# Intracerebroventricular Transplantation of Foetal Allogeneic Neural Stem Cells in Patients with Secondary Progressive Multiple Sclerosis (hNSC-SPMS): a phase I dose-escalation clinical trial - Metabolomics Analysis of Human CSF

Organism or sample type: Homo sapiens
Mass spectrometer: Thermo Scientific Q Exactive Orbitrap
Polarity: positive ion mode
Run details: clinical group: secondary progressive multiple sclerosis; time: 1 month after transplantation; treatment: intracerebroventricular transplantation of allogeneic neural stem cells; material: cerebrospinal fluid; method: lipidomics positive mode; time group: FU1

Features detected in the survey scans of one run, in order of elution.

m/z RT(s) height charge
140.002 73 2.2e5 -
660.470 73 2.2e5 2
733.517 73 2.1e5 2
373.081 73 2.0e5 -
161.066 73 1.9e5 -
638.457 73 1.8e5 2
133.013 73 1.8e5 -
732.546 73 1.8e5 1
170.034 73 1.8e5 -
287.097 73 1.7e5 -
251.003 73 1.6e5 -
711.504 73 1.6e5 2
616.444 73 1.5e5 2
270.068 73 1.3e5 -
193.050 73 1.2e5 -
289.076 73 1.2e5 -
308.025 73 1.2e5 -
171.031 73 1.2e5 -
417.124 73 1.1e5 -
397.292 73 1.0e5 -
1068.760 73 9.5e4 -
828.576 73 9.4e4 2
850.588 73 8.8e4 -
255.108 73 8.8e4 -
595.202 73 7.6e4 -
526.316 73 7.5e4 -
134.639 73 7.5e4 -
234.007 73 7.4e4 -
286.009 73 6.9e4 -
374.079 73 6.7e4 -
176.984 73 6.6e4 -
345.102 73 6.6e4 -
568.191 73 6.1e4 -
763.525 73 5.9e4 -
938.644 73 5.9e4 -
274.274 73 4.8e4 -
158.972 73 4.6e4 -
632.190 73 4.0e4 -
393.088 74 1.6e5 -
411.250 74 1.4e5 -
878.640 74 1.4e5 -
806.562 74 1.1e5 2
1024.735 74 9.7e4 1
784.553 74 8.1e4 2
669.220 74 7.8e4 -
203.076 74 6.4e4 -
448.337 74 6.4e4 -
358.049 74 5.7e4 -
383.047 74 5.3e4 -
373.294 76 1.8e5 -
689.491 76 1.3e5 2
390.321 76 9.7e4 -
339.289 76 8.4e4 -
431.347 76 7.7e4 -
265.252 76 5.6e4 -
688.520 77 1.1e5 -
521.384 77 1.0e5 2
667.479 77 1.0e5 2
834.614 77 9.2e4 -
762.537 77 8.0e4 -
171.149 77 4.5e4 -
222.055 77 3.3e4 -
361.102 77 3.0e4 -
594.431 78 1.6e5 2
572.418 78 9.0e4 -
980.708 78 7.6e4 -
740.525 78 6.0e4 -
349.000 78 5.6e4 -
367.070 78 5.5e4 -
499.873 78 5.4e4 -
241.036 78 4.7e4 -
249.001 78 4.6e4 -
226.109 78 4.1e4 -
542.426 78 4.1e4 -
221.087 78 4.0e4 -
202.056 78 3.3e4 -
250.177 79 4.3e4 -
200.997 79 2.4e4 -
645.465 81 1.1e5 2
718.511 81 8.4e4 2
790.588 81 7.6e4 -
644.494 81 5.5e4 -
411.010 81 5.0e4 -
160.045 81 4.1e4 -
288.992 81 3.3e4 -
290.269 81 3.2e4 -
550.405 82 7.5e4 2
936.682 82 6.5e4 -
303.077 82 5.2e4 -
623.955 82 5.0e4 -
286.996 82 3.1e4 -
486.095 83 7.8e4 -
696.500 83 7.7e4 2
179.076 83 4.6e4 -
301.141 83 3.9e4 -
219.030 83 3.6e4 -
205.086 83 3.5e4 -
169.170 83 3.5e4 -
183.011 83 2.9e4 -
158.117 83 2.2e4 -
